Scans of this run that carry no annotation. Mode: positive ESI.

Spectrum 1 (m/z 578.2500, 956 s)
m/z:
560.270,321.972,488.307,518.349,268.027,561.349,520.449,322.727,293.988,324.008,517.382,437.299,533.542,249.952,504.255,515.401,501.200
RelativeIntensity:
100,54,16,12,4,4,4,4,3,3,3,3,3,3,3,2,2

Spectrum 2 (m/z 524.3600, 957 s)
m/z:
184.019,506.405,185.027,505.400,185.999,479.303,478.371,496.454,339.323,507.312,504.389,461.258,497.436
RelativeIntensity:
100,88,27,20,16,11,7,5,5,4,3,2,2

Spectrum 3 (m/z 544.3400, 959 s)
m/z:
485.262,146.981,544.336,184.072,339.288,104.107,361.270,526.328
RelativeIntensity:
100,63,43,30,30,16,4,2

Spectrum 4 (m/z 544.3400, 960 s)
m/z:
485.287,499.382,526.394,184.120,359.219,486.276
RelativeIntensity:
100,21,12,4,3,3

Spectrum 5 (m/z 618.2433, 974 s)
m/z:
600.288,478.301,225.938,574.481,305.867,601.374,346.030,573.343,558.368,184.048,343.879,288.976,555.332,477.401,516.408,541.178,583.357,519.334,407.898,559.169,273.227,560.620
RelativeIntensity:
100,88,84,60,35,30,15,14,11,10,8,7,7,6,6,5,5,5,5,4,4,4

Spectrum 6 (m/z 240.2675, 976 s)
m/z:
222.081,195.056,181.187,198.130,223.158,198.891,212.168,180.045,194.112,156.043,178.097,197.120,196.169,134.112,105.096,89.100,144.071,205.258,169.149,96.066,170.153,179.121
RelativeIntensity:
100,88,47,29,27,24,14,13,12,11,9,8,8,6,5,5,5,4,4,4,4,3

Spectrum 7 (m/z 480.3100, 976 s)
m/z:
421.260,420.257,163.015,124.999,184.072,181.025,164.018,165.019
RelativeIntensity:
100,43,22,14,9,9,9,5

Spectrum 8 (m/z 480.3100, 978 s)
m/z:
339.258,462.290,420.263,339.895,421.264
RelativeIntensity:
100,12,7,6,4

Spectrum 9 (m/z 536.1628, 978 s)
m/z:
299.061,281.050,149.044,344.975,415.035,167.055,359.027,221.083,184.072,225.042,223.062,341.016,326.964,104.107,417.855,239.094,147.065,355.068
RelativeIntensity:
100,73,66,34,18,16,13,12,11,10,9,9,9,5,5,5,4,2

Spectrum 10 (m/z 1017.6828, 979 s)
m/z:
184.072,496.337,104.107,522.351,478.326,124.999
RelativeIntensity:
100,19,19,4,4,2

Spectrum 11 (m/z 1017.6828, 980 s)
m/z:
522.358,496.356,625.508,478.418,504.426,510.470,679.367,536.479,999.655,497.260
RelativeIntensity:
100,76,37,11,10,7,6,5,3,3

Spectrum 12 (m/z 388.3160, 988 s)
m/z:
343.159,325.229,371.200,370.244,307.274,344.017,267.215,269.279,329.249,330.382,347.228,163.081,314.371,251.259,171.173,362.308,100.131,201.204,207.206,225.245,227.188,309.215
RelativeIntensity:
100,73,43,30,11,9,9,7,7,6,6,6,6,5,5,5,5,4,4,3,3,3

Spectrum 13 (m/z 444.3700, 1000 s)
m/z:
385.311,399.231,367.271,381.231,144.953,265.218,426.313,427.368,283.332,373.304,363.241,325.351,384.199,247.248,269.283,311.310,339.319,297.267,255.223,341.184,429.181,388.244
RelativeIntensity:
100,77,64,53,50,31,30,22,19,16,14,14,12,12,12,11,11,11,9,9,8,7

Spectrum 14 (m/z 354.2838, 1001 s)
m/z:
103.034,175.075,337.182,336.240,309.144,267.068,319.288
RelativeIntensity:
100,73,36,13,6,3,2

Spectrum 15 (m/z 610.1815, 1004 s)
m/z:
355.069,285.008,221.083,184.072,299.061,149.044,281.050,239.094,400.983,415.035,418.994,344.974,266.997,425.324,100.112,167.054,225.042,185.076,268.979
RelativeIntensity:
100,39,34,29,22,20,19,16,12,9,9,7,5,4,4,4,3,2,2

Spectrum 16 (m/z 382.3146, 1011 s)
m/z:
103.034,364.231,174.993,337.202,365.252,346.173,339.036,171.175,326.234,319.010,322.319,286.793,279.290,338.131,316.142,169.179,347.366,137.036,264.064,154.088,276.323,340.158
RelativeIntensity:
100,89,62,36,15,9,8,5,5,5,4,4,4,4,4,3,3,3,3,3,3,2

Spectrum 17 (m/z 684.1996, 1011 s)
m/z:
359.027,355.069,341.017,485.262,221.083,104.107,429.087,225.042,149.044,184.072,285.008,299.061,239.095,281.049,544.336,400.982,475.004,167.055,418.994,223.062,569.398,146.980
RelativeIntensity:
100,61,58,53,38,33,33,28,28,21,18,17,15,13,13,9,7,5,4,4,3,3

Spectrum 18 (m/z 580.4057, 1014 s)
m/z:
184.039,535.351,522.426,562.412,524.310,517.420,433.280,439.396,482.376,563.414,421.334,523.379,572.053,520.596,521.309,364.418,525.366,544.473,481.296,504.419,323.202,467.267
RelativeIntensity:
100,45,43,31,15,13,11,10,9,7,5,5,5,5,4,4,4,3,3,2,2,2

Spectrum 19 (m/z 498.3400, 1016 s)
m/z:
184.072,104.107,185.076,186.077,498.344,437.202,105.110,480.333,167.979,106.110
RelativeIntensity:
100,48,39,31,24,23,16,11,6,2

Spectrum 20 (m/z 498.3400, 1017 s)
m/z:
480.403,437.238,184.026,185.048,435.385,481.394,453.401,186.046,104.061,478.416,357.316
RelativeIntensity:
100,13,13,9,9,7,6,5,4,4,4

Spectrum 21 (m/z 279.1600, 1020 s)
m/z:
205.001,261.142,149.029,166.912,237.068,233.233,243.259,221.196,238.065,219.223,163.010,123.105
RelativeIntensity:
100,29,19,8,7,5,4,3,3,2,2,2

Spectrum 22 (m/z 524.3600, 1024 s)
m/z:
505.415,506.369,184.040,185.009,186.017,504.430
RelativeIntensity:
100,65,31,9,4,3

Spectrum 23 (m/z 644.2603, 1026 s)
m/z:
626.286,600.483,504.346,627.384,225.944,585.411,305.928,581.500,505.240,599.540,608.352,344.035,542.409,598.767
RelativeIntensity:
100,18,15,15,13,7,5,3,3,3,2,2,2,2

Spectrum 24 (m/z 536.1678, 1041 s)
m/z:
299.061,281.050,149.044,415.035,344.975,359.027,221.083,184.072,167.055,223.063,341.017,104.107,239.094,326.964,225.042,147.065,417.857,271.982,476.870
RelativeIntensity:
100,73,56,44,26,16,12,12,12,10,9,6,5,5,4,4,3,3,3

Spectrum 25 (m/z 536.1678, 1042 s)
m/z:
519.092,503.112,280.993,519.899,435.144,480.347,475.125,517.621,434.204,491.204
RelativeIntensity:
100,36,24,4,4,3,3,3,2,2

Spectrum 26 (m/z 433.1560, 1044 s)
m/z:
335.173,377.108,320.991,279.128,271.204,215.137,322.908,244.973,223.047,415.301,159.026,369.251,387.255
RelativeIntensity:
100,82,34,28,12,9,8,7,6,5,3,2,2

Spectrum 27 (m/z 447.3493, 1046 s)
m/z:
431.073,289.077,141.112,429.283,307.102,99.111,430.216,384.272,402.276,411.368,389.282,391.165,149.021,387.180,343.103,253.199,342.274,403.278,391.789,270.803
RelativeIntensity:
100,66,42,26,25,8,7,7,5,5,4,4,4,4,3,3,2,2,2,2

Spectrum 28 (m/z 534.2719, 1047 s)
m/z:
433.152,377.090,335.176,474.869,279.113,321.027,492.875,271.205,433.245,104.107,376.171,100.112,347.922,377.178,184.073,215.145,288.908,489.298,475.878,415.860,432.241,322.917
RelativeIntensity:
100,30,23,13,13,7,7,7,7,6,5,5,4,4,4,3,3,3,3,3,2,2

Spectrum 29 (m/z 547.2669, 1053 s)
m/z:
529.496,530.499,528.615,491.217,488.319,502.449,362.384,184.068,511.406,340.356,293.263,449.430,501.714,489.408,462.167,459.489,448.325,313.340,487.363,446.357,484.203,385.249
RelativeIntensity:
100,52,31,16,14,13,12,11,9,9,8,7,7,6,6,6,5,5,5,5,4,4

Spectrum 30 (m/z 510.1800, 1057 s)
m/z:
465.109,447.093,492.354,373.053,464.413,183.999,299.012,222.983,225.077,493.359,371.087,297.010,149.008,372.017,446.398,166.872,298.023,463.532,369.345,465.964,283.107,447.983
RelativeIntensity:
100,67,42,33,23,19,13,7,7,7,7,7,7,6,5,4,4,4,3,3,3,2

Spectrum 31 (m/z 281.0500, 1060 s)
m/z:
263.223,245.277,264.273,221.140,235.227,253.204,223.019,151.100,193.112,170.167,238.968,183.138,225.145,207.122,111.097,203.120,217.234,149.116,237.089,249.272,139.076,105.060
RelativeIntensity:
100,32,20,15,11,7,6,5,5,5,4,4,4,4,3,3,3,3,3,3,3,3

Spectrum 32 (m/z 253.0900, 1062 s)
m/z:
235.141,210.963,194.991,217.161,207.166,193.022,169.084,197.149,123.104,97.028,179.050,137.160,189.025,225.156,165.135,141.093,147.134,155.090,95.127,183.216,149.104,109.036
RelativeIntensity:
100,56,30,29,9,9,8,6,5,4,4,4,4,3,3,3,3,3,2,2,2,2

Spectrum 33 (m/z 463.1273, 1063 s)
m/z:
393.369,197.015,250.802,143.821
RelativeIntensity:
100,95,85,82

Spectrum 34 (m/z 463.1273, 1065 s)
m/z:
446.163,445.513,444.489,297.117,400.125,420.353,407.245,419.303,447.109,197.070,405.130,415.171,403.222
RelativeIntensity:
100,50,13,12,7,7,6,5,4,3,3,3,2

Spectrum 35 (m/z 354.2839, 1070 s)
m/z:
103.054,175.032,337.215,267.047,336.335,309.268,294.205
RelativeIntensity:
100,66,39,11,8,5,3

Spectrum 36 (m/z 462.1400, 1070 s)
m/z:
359.026,100.112,341.016,155.009,308.294,290.285,149.043,342.300,112.114,191.226,341.301,178.139,189.956,261.812,351.790,405.452,273.939,176.804,296.932,155.988
RelativeIntensity:
100,97,47,35,29,29,27,20,20,17,17,17,17,16,16,16,15,15,14,13

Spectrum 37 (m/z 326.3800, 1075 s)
m/z:
250.934,308.254,309.171,284.280,281.230,174.963,280.220,251.969,111.076,195.172,263.145,268.299,290.359,183.189,253.283,213.181,170.896,244.132,193.995,285.127,291.177,286.028
RelativeIntensity:
100,45,31,15,14,12,8,6,5,4,4,4,3,3,3,3,3,3,3,3,3,2

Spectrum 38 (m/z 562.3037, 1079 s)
m/z:
461.313,544.448,221.954,504.316,530.343,502.316,517.378,503.394,499.320,545.405,421.405,543.812,480.900,519.337,404.364,533.244,443.348,463.344,366.223,474.377,481.548,239.093
RelativeIntensity:
100,43,17,14,14,11,10,10,10,8,8,6,6,5,4,4,4,3,3,3,3,3

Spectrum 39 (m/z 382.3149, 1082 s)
m/z:
103.063,364.328,175.092,337.237,365.174,346.285,324.248,322.210,365.919,338.421,326.061,347.192,220.163,294.226,318.283,325.142,339.225,273.096,320.346,251.148,141.134,285.238
RelativeIntensity:
100,52,48,31,11,9,5,4,4,4,3,3,3,3,3,3,3,2,2,2,2,2

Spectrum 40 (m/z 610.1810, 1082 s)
m/z:
355.068,285.008,221.083,299.060,149.044,239.094,281.050,400.984,415.035,418.994,184.072,344.975,266.998,425.325,167.055,100.112,225.042
RelativeIntensity:
100,31,27,21,16,15,15,10,9,8,6,6,4,4,4,3,2

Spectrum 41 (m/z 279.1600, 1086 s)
m/z:
205.006,261.153,148.949,167.058,262.085,223.247,219.225,237.090,205.786,251.176,163.161,221.253,233.158,151.047,175.074
RelativeIntensity:
100,32,19,9,7,5,4,4,3,3,2,2,2,2,2

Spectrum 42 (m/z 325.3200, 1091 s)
m/z:
307.213,280.271,289.265,308.284,265.209,279.141,283.193,123.088,267.277,209.204,281.026,295.060,127.092,261.198,252.038,223.184,137.065,184.925,269.132,237.193,293.098,251.306
RelativeIntensity:
100,49,18,11,10,10,8,7,7,7,5,5,4,4,4,4,4,4,4,4,4,3

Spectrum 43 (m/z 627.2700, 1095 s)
m/z:
341.335,465.296,609.561,608.623,610.534,569.336,195.030,551.104,564.600,582.450,523.448,584.373,567.243,546.735,563.514,370.996,349.270,592.476,409.239,203.196,395.651,553.490
RelativeIntensity:
100,18,15,11,10,10,6,6,5,5,4,4,4,4,4,3,3,3,3,3,3,3

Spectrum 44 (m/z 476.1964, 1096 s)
m/z:
459.182,369.073,458.361,415.179,433.362,431.250,221.099,413.240,443.105,418.305,295.160,420.279,346.256,441.275,395.285,313.212,416.204,373.251
RelativeIntensity:
100,28,28,15,12,11,10,7,7,5,4,4,4,3,3,2,2,2

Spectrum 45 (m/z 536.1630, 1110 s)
m/z:
299.061,281.050,149.044,173.080,415.035,344.975,184.072,359.027,221.083,167.055,341.016,364.260,223.062,239.094,326.964,147.065,266.283,99.044,225.042,476.870,355.068,417.855
RelativeIntensity:
100,73,57,42,42,22,22,16,12,12,11,10,9,5,5,4,4,4,4,3,3,2

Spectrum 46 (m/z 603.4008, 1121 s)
m/z:
545.345,585.517,518.370,544.303,543.245,522.284,505.420,483.289,319.285,586.362,540.310,560.219,558.198
RelativeIntensity:
100,12,9,4,3,3,3,3,3,3,2,2,2

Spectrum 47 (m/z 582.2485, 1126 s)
m/z:
433.152,377.090,321.027,244.996,184.072,253.925,167.979,210.883
RelativeIntensity:
100,63,14,5,3,3,3,2

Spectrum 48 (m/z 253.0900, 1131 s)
m/z:
235.147,210.982,195.072,193.039,207.232,217.208,197.157,235.764,179.149,211.817,168.960,139.181,225.261,175.039,135.011,137.157,123.150,151.188,209.193,165.132,111.080,208.212
RelativeIntensity:
100,53,37,18,13,12,9,6,6,5,4,4,4,4,4,3,3,3,3,3,3,3

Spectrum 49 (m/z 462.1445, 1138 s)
m/z:
419.250,418.239,100.112,401.241,176.991,417.240,195.002,145.997,359.026,341.303,123.080,149.045,342.306,440.730,97.065,215.915,143.915
RelativeIntensity:
100,52,15,10,10,7,5,5,5,5,3,3,3,2,2,2,2

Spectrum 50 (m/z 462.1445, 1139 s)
m/z:
445.130,418.329,419.247,444.439,401.240,417.207,399.303,443.361,445.993,381.329
RelativeIntensity:
100,19,16,15,12,7,5,3,3,3

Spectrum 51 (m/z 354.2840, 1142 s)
m/z:
103.075,175.044,337.195,266.935,336.253,309.205,294.166,280.261
RelativeIntensity:
100,79,40,19,15,5,2,2

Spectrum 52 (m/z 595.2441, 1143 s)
m/z:
577.467,535.394,454.351,184.084,550.280,497.470,537.390,194.989,576.370,578.464,488.027,564.365,549.494,559.497,586.515,512.011,519.505,450.277,449.550,350.206,483.322,587.136
RelativeIntensity:
100,32,22,21,17,16,15,15,14,14,12,11,11,10,10,9,9,8,8,8,8,7

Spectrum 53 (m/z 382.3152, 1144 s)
m/z:
103.091,364.299,175.079,337.154,365.355,346.264,322.201,323.383,319.173,347.274,324.349,180.062
RelativeIntensity:
100,52,41,39,15,11,5,5,4,3,3,3

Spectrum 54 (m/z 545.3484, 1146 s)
m/z:
527.310,486.376,528.377,485.284,500.425,509.349,513.310,482.411,489.406,469.525,464.315,487.393,502.326,447.189,372.303,405.265,341.224,481.511,459.190,501.596,278.108,449.382
RelativeIntensity:
100,37,34,31,29,28,23,22,16,15,15,14,12,12,10,8,8,8,8,8,8,7

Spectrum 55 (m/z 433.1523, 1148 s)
m/z:
320.948,377.112,322.897,415.354,416.381,335.147,318.884,275.185,210.949,141.150,279.270,373.068,388.260,370.257,208.922,289.163,244.900,292.900,345.120,425.053,127.160,343.043
RelativeIntensity:
100,58,57,34,20,15,12,11,10,9,9,9,8,8,8,7,7,6,6,6,6,5

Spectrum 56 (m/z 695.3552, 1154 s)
m/z:
677.285,510.452,184.063,662.531,637.312,635.345,552.603,660.455,571.525,678.119,508.408,632.643,649.394,505.358,659.398,293.102,645.600,597.509,620.741,639.232,551.734,679.604
RelativeIntensity:
100,64,53,38,28,25,21,21,21,19,17,16,15,14,13,13,13,12,12,11,11,11

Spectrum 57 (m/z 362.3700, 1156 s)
m/z:
362.368,119.085,120.088,241.271,121.092,242.274,240.268,243.287,244.290
RelativeIntensity:
100,28,25,9,4,4,3,1,1

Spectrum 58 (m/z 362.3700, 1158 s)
m/z:
241.236,119.050,120.063,242.247,240.248,244.277,121.025,91.052,344.234,303.221,232.176
RelativeIntensity:
100,66,52,43,42,8,6,4,4,3,2

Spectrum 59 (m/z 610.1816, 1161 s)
m/z:
355.069,285.009,221.084,299.061,149.044,281.050,239.094,400.984,415.036,418.994,184.073,344.975,167.055,266.998,225.042,425.326
RelativeIntensity:
100,40,29,22,20,16,15,15,11,7,7,6,5,5,3,3

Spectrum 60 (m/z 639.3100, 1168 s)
m/z:
582.335,583.220,581.422,583.885,526.241,527.247
RelativeIntensity:
100,94,14,5,3,3

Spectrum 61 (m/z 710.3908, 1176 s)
m/z:
637.351,525.578,692.221,647.619,623.294,612.477,638.425,678.443,279.236,424.489,665.452,323.352,519.630,674.365,582.476,618.447,546.607,693.962,651.561,515.420,675.549,449.438
RelativeIntensity:
100,67,63,54,32,31,28,22,16,16,16,16,16,14,14,14,13,12,12,12,12,12

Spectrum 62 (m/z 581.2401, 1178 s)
m/z:
581.242,525.180,393.086,337.024,469.117,526.184,239.047,147.117,394.090,295.109,470.121,338.027,189.164
RelativeIntensity:
100,95,52,37,25,17,8,7,6,4,4,3,2

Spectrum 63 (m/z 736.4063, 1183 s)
m/z:
718.980,183.997,551.637,637.369,185.171,719.936,673.726,595.541,691.618,678.544,616.614,550.584,638.354,319.337,679.360,649.578,705.409,697.873,695.364,704.528,676.669,665.376
RelativeIntensity:
100,48,29,28,6,6,5,5,5,4,4,4,3,3,3,3,3,3,3,2,2,2

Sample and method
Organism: Mus musculus
MS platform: LTQ Orbitrap Velos
Sample: material: lung; method: lipidomics LC-MS/MS positive mode, LTQ Orbitrap Velos; time: 1 days
Dataset: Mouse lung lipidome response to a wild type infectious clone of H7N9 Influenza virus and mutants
